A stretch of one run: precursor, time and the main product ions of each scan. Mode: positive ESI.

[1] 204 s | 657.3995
{"mzs": [86.0496,126.0167,129.0658,169.1031,171.1204,197.0999,199.1176,226.0932,229.1311,244.1086,263.1197,264.1236,296.1800,299.1277,360.1803,361.1835,362.1851,459.2532], "intensities": [66,42,35,48,36,33,164,31,63,32,373,81,35,28,1000,223,41,70]}

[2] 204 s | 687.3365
{"mzs": [70.0143,86.0491,120.0406,212.0751,213.0983,223.1351,226.0932,229.1315,230.1350,251.1283,261.1418,331.1466,428.2071,429.2089,439.2862,440.2448,461.2791,685.3713], "intensities": [109,110,110,116,207,149,173,1000,121,229,99,108,215,131,232,89,148,174]}

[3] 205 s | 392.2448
{"mzs": [86.0492,120.0413,121.0446,233.1426,234.1465,245.1651], "intensities": [219,1000,85,164,24,46]}

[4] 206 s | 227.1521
{"mzs": [69.0186,71.9916,84.0361,86.0489,95.0153,98.0518,104.9908,110.0312,112.0474,114.0030,114.0514,130.0276,154.1262,155.1288,182.1225,199.1497,225.0199,227.1520], "intensities": [66,90,135,777,70,86,122,81,77,91,437,93,1000,112,96,113,78,192]}

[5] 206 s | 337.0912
{"mzs": [84.0330,98.9317,101.9061,110.0300,116.9460,119.9209,120.0411,129.0648,134.9599,136.0397,137.9333,155.9474,179.9371,197.9478,200.9351,215.9603,292.9672,337.0906], "intensities": [83,66,266,99,78,91,55,122,60,64,138,126,128,644,57,1000,101,212]}

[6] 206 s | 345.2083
{"mzs": [70.0141,86.0499,104.9913,110.0294,116.0311,120.0405,129.0653,138.0323,158.0659,163.0426,166.0296,178.1041,183.1212,223.1320,224.1336,229.1321,251.1301,252.1321], "intensities": [365,199,112,1000,66,91,78,71,64,253,57,184,159,563,139,290,711,130]}

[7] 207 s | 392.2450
{"mzs": [86.0493,103.0105,120.0413,121.0441,148.9884,233.1422,234.1457,245.1642], "intensities": [240,28,1000,75,33,151,30,39]}

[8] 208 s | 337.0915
{"mzs": [84.0329,101.9067,107.0063,110.0289,119.9212,120.0419,129.0645,130.0499,137.9341,155.9503,179.9348,197.9472,200.9355,215.9609,217.9606,261.1406,292.9709,337.0919], "intensities": [71,278,63,235,164,283,111,56,225,133,267,800,59,1000,66,119,149,139]}

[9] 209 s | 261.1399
{"mzs": [86.0492,98.9315,103.0108,105.0270,112.9936,114.0018,114.0512,116.9455,120.0414,121.0455,132.0440,134.9599,152.9736,185.9649,188.1151,200.9907,216.1141,233.1425], "intensities": [44,128,121,102,49,44,60,88,1000,87,54,61,66,33,230,76,52,32]}

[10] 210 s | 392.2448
{"mzs": [84.0012,84.0322,86.0491,103.0118,110.0286,115.0448,120.0410,121.0439,129.0649,136.0392,148.9890,149.0250,154.9520,172.9647,233.1422,234.1475,245.1645,292.9654], "intensities": [38,72,203,36,100,54,1000,104,59,72,201,71,55,55,186,48,76,40]}

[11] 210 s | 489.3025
{"mzs": [70.0138,86.0493,120.0413,129.0642,130.0271,136.0374,159.0588,183.1201,185.1370,211.1193,217.1100,218.1125,245.1077,245.1650,261.1400,335.1159,342.2238,489.2986], "intensities": [182,575,917,189,160,176,252,1000,327,659,718,147,372,224,281,244,266,150]}

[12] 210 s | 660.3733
{"mzs": [86.0487,110.0314,120.0406,129.0646,130.0279,159.0598,170.0290,171.0462,204.0874,215.0927,215.1140,234.0977,263.1209,277.1472,298.1035,315.1308,360.1788,428.2188], "intensities": [173,260,510,219,175,695,263,167,414,184,208,244,283,590,396,1000,362,165]}

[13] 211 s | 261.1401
{"mzs": [86.0490,98.9314,103.0114,105.0269,112.9924,114.0513,116.9453,120.0411,121.0448,132.0439,134.9588,152.9731,156.9940,182.9788,185.9659,188.1159,200.9910,216.1155], "intensities": [66,208,98,93,66,67,176,1000,67,62,148,129,52,63,57,257,82,81]}

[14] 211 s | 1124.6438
{"mzs": [342.1687,344.1690,455.2584,472.2334,472.2820,583.3219,584.3245,585.3279,653.4021,654.4039,682.3951,781.4653,782.4697,783.4697,926.5054,927.5096,928.5115,1124.6471], "intensities": [82,75,90,131,38,353,125,45,59,46,53,507,202,53,1000,482,146,489]}

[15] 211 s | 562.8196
{"mzs": [70.0139,120.0411,171.1192,199.0812,199.1182,217.1080,227.0799,229.0969,245.1059,292.1514,342.1688,344.1709,345.1725,427.2605,455.2592,456.2601,472.2873,555.3297], "intensities": [241,334,1000,468,476,286,782,299,340,274,476,855,265,253,673,257,461,302]}

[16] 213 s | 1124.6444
{"mzs": [342.1709,344.1711,454.2211,455.2569,472.2327,555.3265,583.3228,584.3246,653.4044,654.3971,682.4023,781.4653,782.4703,783.4737,926.5058,927.5081,928.5107,1124.6453], "intensities": [161,132,66,170,99,51,355,117,104,50,49,610,232,57,1000,535,178,506]}

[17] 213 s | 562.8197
{"mzs": [70.0138,72.0288,86.0490,118.0449,120.0418,166.0569,171.1189,199.0804,199.1164,217.1106,227.0782,228.0830,229.0983,342.1666,344.1690,455.2614,486.2640,555.3271], "intensities": [340,338,442,289,505,237,961,679,590,340,644,241,470,470,1000,560,333,266]}

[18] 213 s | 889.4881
{"mzs": [155.0480,217.1089,229.1310,245.1069,252.1150,263.1217,286.1588,360.1841,383.2185,384.2199,399.1945,530.2916,604.3058,627.3492,628.3539,661.3513,790.4180,889.4852], "intensities": [29,60,150,108,38,60,80,72,1000,189,46,38,41,307,127,29,35,189]}

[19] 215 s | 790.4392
{"mzs": [70.0140,201.0986,213.0613,298.1594,326.1573,327.1627,395.1842,397.2286,413.1909,425.2316,426.2335,508.2745,526.2859,527.2943,590.3167,591.3248,625.3504,790.4357], "intensities": [138,156,864,333,1000,218,131,181,197,337,121,209,350,135,600,157,163,138]}

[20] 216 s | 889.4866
{"mzs": [155.0474,185.0641,229.1299,244.1002,245.1053,263.1181,286.1562,383.2173,384.2260,385.2219,399.1916,485.2489,530.2962,627.3486,628.3487,661.3492,790.4224,889.4937], "intensities": [217,91,241,109,128,133,119,1000,189,75,117,94,92,378,115,106,76,237]}

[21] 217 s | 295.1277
{"mzs": [84.0330,84.9954,91.0080,98.9315,103.0101,104.0147,110.0291,112.9925,116.9455,120.0413,121.0444,130.0267,131.0340,134.9585,148.0445,194.9745,222.1037,236.9596], "intensities": [51,46,59,61,122,37,58,110,95,1000,122,158,57,62,37,71,176,83]}

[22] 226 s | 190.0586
{"mzs": [79.0048,91.0090,103.0094,115.0133,116.0185,117.0264,118.0239,128.0164,130.0273,131.0339,132.0425,142.0273,143.0387,144.0443,145.0485,150.9345,155.0283,172.0437], "intensities": [39,46,69,92,68,102,87,38,1000,100,60,75,217,426,42,52,80,74]}

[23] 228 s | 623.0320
{"mzs": [331.9387,351.9471,353.9432,393.9608,413.9684,415.9628,455.9803,457.9748,475.9878,477.9832,478.9829,540.0027,541.0062,558.0136,559.0158,623.0323], "intensities": [86,63,39,150,110,91,144,49,174,303,35,797,83,292,36,1000]}

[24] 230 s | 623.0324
{"mzs": [289.9259,331.9387,351.9474,393.9612,413.9688,415.9636,455.9793,457.9795,475.9870,477.9839,478.9844,540.0033,541.0067,558.0148,623.0323], "intensities": [38,82,59,183,124,115,151,59,199,316,36,870,113,298,1000]}

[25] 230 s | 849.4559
{"mzs": [159.0601,255.1296,272.1049,272.1584,273.1617,286.1210,300.1557,301.1557,357.1985,385.1978,413.2458,550.2885,571.2911,585.3071,586.3025,684.3765,685.3790,849.4567], "intensities": [166,133,192,1000,296,475,957,142,348,412,136,226,163,402,117,308,137,523]}

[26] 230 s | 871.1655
{"mzs": [199.0784,227.0807,229.0933,340.1515,342.1648,344.1691,345.1678,425.2455,453.2415,455.2572,540.2787,583.3266,584.3262,635.3506,636.3474,638.3515,653.3633,654.3654], "intensities": [91,148,59,90,97,1000,179,65,133,94,63,250,97,73,71,94,294,59]}

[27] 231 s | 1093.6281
{"mzs": [227.0788,247.1082,326.1526,344.1692,345.1750,346.1749,454.2219,455.2642,472.2340,583.3246,584.3325,865.5095,866.4825,926.5043,927.5107,928.5096,929.5343,1032.6316], "intensities": [84,34,31,1000,200,58,61,115,78,135,65,43,57,317,187,111,37,42]}

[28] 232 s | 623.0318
{"mzs": [289.9256,291.9228,331.9406,351.9477,353.9441,393.9602,413.9673,415.9643,455.9806,457.9745,475.9867,477.9840,540.0032,541.0059,558.0144,623.0322], "intensities": [44,37,86,66,50,173,118,122,155,55,162,306,861,99,285,1000]}

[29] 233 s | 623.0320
{"mzs": [289.9273,331.9406,351.9488,393.9602,413.9677,415.9640,455.9790,457.9765,475.9879,477.9830,478.9813,540.0023,541.0054,558.0142,559.0153,623.0322], "intensities": [49,72,54,158,78,105,128,57,184,302,44,789,97,265,40,1000]}

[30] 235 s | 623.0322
{"mzs": [289.9271,331.9416,351.9482,353.9416,393.9606,413.9676,415.9632,455.9811,457.9782,475.9881,477.9836,478.9825,540.0027,541.0053,558.0143,559.0181,623.0316], "intensities": [41,61,67,37,143,106,100,159,35,155,303,37,760,81,257,35,1000]}

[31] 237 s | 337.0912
{"mzs": [98.9308,101.9062,119.9212,120.0411,134.9604,137.9343,155.9476,179.9360,194.9712,197.9488,198.9528,199.9457,215.9600,217.9597,233.9717,274.9599,292.9706,337.0924], "intensities": [76,235,105,65,60,51,83,189,42,458,34,33,1000,107,49,43,121,185]}

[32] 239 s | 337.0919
{"mzs": [98.9307,101.9064,110.0296,116.9447,119.9208,134.9597,137.9359,155.9489,179.9343,197.9477,215.9606,216.9625,217.9593,250.9519,257.9547,274.9588,292.9688,337.0919], "intensities": [65,264,87,86,106,42,85,129,137,469,1000,59,62,43,49,44,191,121]}

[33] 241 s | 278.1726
{"mzs": [91.0085,105.0271,117.0297,129.0320,141.0342,155.0524,178.0478,179.0553,191.0576,192.0634,193.0724,203.0590,204.0668,205.0751,218.0847,233.1097,234.1133,278.1726], "intensities": [488,580,711,255,110,458,307,405,1000,259,160,269,319,584,718,885,176,386]}

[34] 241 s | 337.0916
{"mzs": [98.9301,101.9066,110.0295,116.9475,119.9212,134.9601,137.9349,152.9749,155.9486,179.9346,197.9484,212.9825,215.9605,217.9581,252.9518,274.9542,292.9684,337.0930], "intensities": [67,253,165,59,172,53,103,86,89,285,405,49,1000,72,55,69,135,207]}

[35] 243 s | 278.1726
{"mzs": [91.0085,105.0273,115.0136,117.0296,129.0325,155.0525,178.0483,179.0562,191.0578,192.0639,193.0730,203.0589,204.0666,205.0747,218.0851,233.1098,234.1141,278.1731], "intensities": [515,567,148,646,281,404,289,353,1000,254,164,292,278,544,720,852,170,372]}

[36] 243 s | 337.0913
{"mzs": [70.0159,98.9319,101.9056,110.0304,116.9474,119.9208,129.0654,137.9342,155.9495,179.9336,197.9470,215.9595,216.9581,217.9586,257.9562,275.9672,292.9694,337.0933], "intensities": [58,107,286,125,97,206,56,119,113,301,739,1000,73,74,76,56,185,213]}

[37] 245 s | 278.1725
{"mzs": [91.0080,98.9307,105.0273,117.0296,129.0325,155.0520,178.0488,179.0553,191.0577,192.0640,193.0722,203.0598,204.0677,205.0746,218.0847,233.1100,234.1153,278.1729], "intensities": [557,143,620,690,258,361,274,364,1000,297,145,258,284,495,721,913,138,344]}

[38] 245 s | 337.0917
{"mzs": [98.9305,101.9070,110.0281,116.9464,119.9217,134.9606,137.9341,152.9738,155.9508,179.9356,197.9471,215.9604,216.9630,225.0691,252.9523,275.9661,292.9707,337.0901], "intensities": [127,296,86,94,89,72,138,62,129,188,670,1000,63,50,46,88,202,182]}

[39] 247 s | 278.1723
{"mzs": [91.0081,98.9312,105.0271,116.9464,117.0297,129.0318,155.0522,178.0479,179.0550,191.0578,192.0630,193.0730,203.0596,204.0661,205.0754,218.0846,233.1096,278.1730], "intensities": [518,200,606,163,714,261,441,301,332,1000,273,189,307,361,592,751,957,407]}

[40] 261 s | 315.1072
{"mzs": [81.0222,84.0347,98.9311,104.9907,116.9459,134.9612,149.0251,150.0273,152.9739,176.9585,177.0972,186.0058,192.9304,194.9725,200.1379,212.9863,214.9945,215.9629], "intensities": [47,40,261,303,247,104,1000,54,55,165,37,56,55,567,43,277,75,84]}

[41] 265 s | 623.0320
{"mzs": [331.9387,351.9458,353.9420,393.9603,413.9664,415.9642,455.9808,457.9761,475.9893,477.9839,478.9778,540.0021,541.0076,558.0142,623.0322], "intensities": [70,65,43,156,91,130,135,43,144,253,36,756,106,294,1000]}

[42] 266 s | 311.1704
{"mzs": [83.0016,111.0033,125.0215,149.0611,152.9109,153.0203,163.0803,170.9258,172.9206,181.0194,181.0927,188.9375,190.9359,191.0803,209.0919,210.0944,237.0904,238.0975], "intensities": [28,123,34,33,71,161,32,68,29,42,52,77,81,118,1000,120,161,37]}

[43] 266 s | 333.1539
{"mzs": [98.9309,101.9059,104.9913,110.0285,116.9451,119.9189,134.9605,147.0821,149.0256,176.9581,179.9334,194.9731,197.9467,212.9856,215.9598,292.9681,331.2001,333.1525], "intensities": [184,181,333,67,124,74,123,54,1000,93,224,341,284,192,445,119,102,635]}

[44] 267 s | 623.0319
{"mzs": [289.9269,331.9389,351.9474,353.9422,393.9606,413.9688,415.9638,455.9800,457.9792,475.9878,477.9833,540.0037,541.0046,558.0157,623.0322], "intensities": [45,83,67,40,167,107,103,129,41,162,276,762,95,252,1000]}

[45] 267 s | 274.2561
{"mzs": [84.0339,88.0308,98.9313,106.0430,110.0297,116.9457,134.9608,152.9742,172.9218,190.9355,191.9367,194.9719,230.2239,256.2422,274.2546], "intensities": [39,67,180,100,38,51,119,99,44,37,33,71,36,144,1000]}

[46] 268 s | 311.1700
{"mzs": [95.0420,111.0025,149.0236,152.9100,153.0212,154.9095,163.0817,170.9251,172.9229,181.0204,181.0970,188.9386,190.9347,191.0799,194.9762,209.0924,210.0950,237.0907], "intensities": [72,141,62,136,176,81,60,224,100,63,94,248,144,122,102,1000,134,171]}

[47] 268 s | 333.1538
{"mzs": [98.9319,101.9069,104.9910,116.9460,119.9209,134.9600,149.0260,150.0300,152.9705,176.9615,179.9336,194.9713,197.9488,212.9865,215.9593,292.9676,331.2001,333.1517], "intensities": [174,226,289,117,94,146,1000,174,89,129,72,280,272,306,550,179,138,140]}

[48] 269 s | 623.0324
{"mzs": [289.9266,291.9206,331.9415,351.9465,353.9432,393.9607,395.9574,413.9686,415.9645,455.9817,457.9755,475.9882,477.9837,540.0037,541.0049,558.0140,623.0328], "intensities": [47,39,44,51,37,147,41,117,92,156,58,169,336,775,104,283,1000]}

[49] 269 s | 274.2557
{"mzs": [84.0311,88.0280,98.9314,106.0441,116.9459,130.0256,134.9606,136.9403,137.0611,152.8989,176.9603,186.9654,190.9351,194.9706,207.0338,212.9824,256.2429,274.2577], "intensities": [48,54,106,82,216,89,60,47,43,49,53,47,44,59,48,104,123,1000]}

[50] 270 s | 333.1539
{"mzs": [98.9313,101.9065,104.9902,116.9445,119.9218,134.9609,137.9381,149.0263,176.9612,179.9345,194.9724,197.9468,200.9310,212.9841,215.9594,292.9665,331.1978,333.1567], "intensities": [152,87,164,83,108,88,102,1000,118,95,398,338,71,157,386,129,105,190]}

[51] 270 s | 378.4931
{"mzs": [110.0293,179.0774,209.1018,218.1020,292.1847,292.9659,293.1726,294.1744,302.1714,303.1731,316.9471,358.2376,376.2498], "intensities": [32,21,50,24,117,41,66,31,147,35,23,36,1000]}

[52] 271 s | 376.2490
{"mzs": [125.0321,126.0179,191.0909,208.1189,209.1032,210.1056,218.1042,219.0910,275.1563,276.1604,292.1853,293.1722,294.1733,302.1704,303.1723,343.2146,358.2380,376.2492], "intensities": [22,19,13,43,179,24,61,21,72,16,278,136,25,278,51,12,24,1000]}

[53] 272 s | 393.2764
{"mzs": [209.1019,275.1564,292.1854,293.1707,302.1710,358.2377,376.2493,377.2523,378.2554], "intensities": [39,25,86,72,126,21,1000,244,35]}

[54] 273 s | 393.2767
{"mzs": [148.9878,209.1058,292.1852,293.1720,302.1710,303.1757,358.2429,376.2490,377.2523,378.2543], "intensities": [28,39,73,71,149,28,21,1000,242,29]}

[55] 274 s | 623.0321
{"mzs": [289.9252,331.9413,351.9458,393.9596,413.9687,415.9640,455.9828,457.9788,475.9889,477.9837,540.0033,541.0054,558.0133,623.0314], "intensities": [52,54,48,99,91,106,109,49,144,266,734,93,254,1000]}

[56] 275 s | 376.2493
{"mzs": [126.0173,149.0246,208.1182,209.1025,210.0846,210.1090,218.1031,219.0880,275.1563,276.1588,292.1854,293.1709,294.1728,302.1701,303.1732,343.2133,358.2390,376.2484], "intensities": [42,19,70,207,21,24,95,25,112,20,329,203,30,365,68,18,38,1000]}

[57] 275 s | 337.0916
{"mzs": [101.9059,104.9510,110.0296,116.0296,116.9458,119.9230,120.0379,137.9317,155.9491,179.9359,194.9745,197.9462,215.9602,217.9557,252.9500,274.9474,292.9726,337.0925], "intensities": [185,47,98,51,113,128,51,63,120,156,77,286,1000,52,71,66,202,336]}

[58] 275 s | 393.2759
{"mzs": [148.9890,209.1045,218.1076,275.1534,292.1868,292.9709,293.1691,302.1701,358.2355,376.2488,377.2511,378.2549], "intensities": [49,57,21,27,83,22,53,116,31,1000,203,23]}

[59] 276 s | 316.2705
{"mzs": [67.0014,95.0421,98.9313,101.9058,104.9916,116.9459,134.9605,149.0254,150.0284,176.9585,194.9721,195.9771,212.9878,215.9583,245.2043,256.2392,268.0806,292.9712], "intensities": [105,113,239,67,430,242,175,1000,171,131,368,69,208,118,130,95,160,58]}

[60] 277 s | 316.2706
{"mzs": [95.0407,98.9329,104.9901,116.9448,134.9598,149.0256,150.0272,151.0798,152.9697,176.9601,194.9727,197.9489,210.8987,212.9861,245.2042,268.0773,286.0833,292.9639], "intensities": [118,105,406,145,181,1000,82,64,57,210,361,102,52,274,61,219,52,66]}

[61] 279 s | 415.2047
{"mzs": [107.0431,119.0459,120.0478,133.0283,135.0442,205.1267,292.9620,354.2185], "intensities": [128,1000,77,35,208,20,33,23]}

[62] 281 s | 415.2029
{"mzs": [107.0431,119.0461,120.0496,133.0262,135.0440,136.0505,225.0632,258.1265,292.9682,323.1322,371.1975], "intensities": [181,1000,104,45,139,25,28,27,63,28,26]}

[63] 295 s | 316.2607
{"mzs": [98.9300,104.9902,116.9456,149.0251,150.0275,152.9749,176.9634,194.9734,212.9860,214.9763,215.9618,223.0441,225.0216,226.0163,227.0184,256.2397], "intensities": [67,188,47,1000,131,52,85,90,123,47,56,92,345,47,108,92]}

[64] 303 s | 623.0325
{"mzs": [287.9325,289.9265,291.9211,331.9408,351.9487,393.9596,413.9677,415.9639,455.9809,457.9786,475.9893,477.9842,478.9799,540.0031,541.0051,558.0143,559.0192,623.0330], "intensities": [39,60,39,84,68,161,123,125,165,47,203,313,40,864,102,295,50,1000]}

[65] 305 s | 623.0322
{"mzs": [331.9405,351.9479,353.9448,393.9600,413.9671,415.9658,455.9800,475.9874,477.9820,478.9837,540.0035,541.0105,558.0148,623.0317], "intensities": [74,55,36,136,79,84,128,127,290,39,761,91,237,1000]}

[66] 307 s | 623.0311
{"mzs": [269.9181,289.9253,291.9201,331.9408,351.9466,393.9613,413.9678,415.9666,455.9817,457.9748,475.9895,477.9843,478.9781,540.0034,541.0063,558.0141,559.0166,623.0325], "intensities": [41,47,36,64,81,175,93,102,145,43,164,285,35,725,104,272,45,1000]}

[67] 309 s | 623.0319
{"mzs": [289.9261,331.9393,351.9488,393.9608,413.9675,415.9657,455.9816,457.9781,475.9876,477.9828,478.9834,540.0035,541.0068,558.0145,623.0319], "intensities": [46,80,55,155,112,79,113,50,170,268,43,751,84,276,1000]}

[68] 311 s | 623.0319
{"mzs": [287.9289,289.9272,331.9390,351.9491,353.9452,393.9614,395.9610,413.9669,415.9631,455.9806,457.9753,475.9876,477.9827,478.9878,540.0031,541.0062,558.0154,623.0320], "intensities": [36,49,68,45,35,154,37,95,99,132,46,182,296,39,788,100,276,1000]}

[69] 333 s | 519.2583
{"mzs": [104.9491,128.9180,186.9691,253.0512,333.0581,517.3658,519.2584], "intensities": [51,52,32,25,22,160,1000]}

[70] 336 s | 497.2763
{"mzs": [104.9516,441.2164,442.2214,494.2080,497.2749], "intensities": [47,225,83,48,1000]}

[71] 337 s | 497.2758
{"mzs": [104.9497,128.9147,186.9651,251.1061,308.0931,441.2138,442.2131,443.2172,497.2753], "intensities": [110,54,54,45,50,260,92,51,1000]}

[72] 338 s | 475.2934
{"mzs": [104.9484,147.0840,251.0265,252.0264,307.0934,308.1001,309.1023,363.1618,364.1622,365.1760,419.2319,473.3390], "intensities": [64,73,715,103,1000,90,49,763,206,51,66,243]}

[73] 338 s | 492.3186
{"mzs": [104.9485,128.9123,154.9899,177.0615,251.0275,252.0332,307.0928,308.0971,363.1609,364.1645,365.1791,419.2302,420.2296,475.2902,490.3528], "intensities": [54,49,40,50,151,65,454,97,1000,176,46,225,81,89,38]}

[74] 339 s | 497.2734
{"mzs": [104.9506,186.9711,337.0986,385.1479,441.2086,442.2136,443.2157,497.2763], "intensities": [48,42,32,29,155,45,32,1000]}

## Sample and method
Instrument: impact HD
Medium: DSMZ medium 830
Setting: growth temperature 28 C
Run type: medium control
Extract: methanol
Project: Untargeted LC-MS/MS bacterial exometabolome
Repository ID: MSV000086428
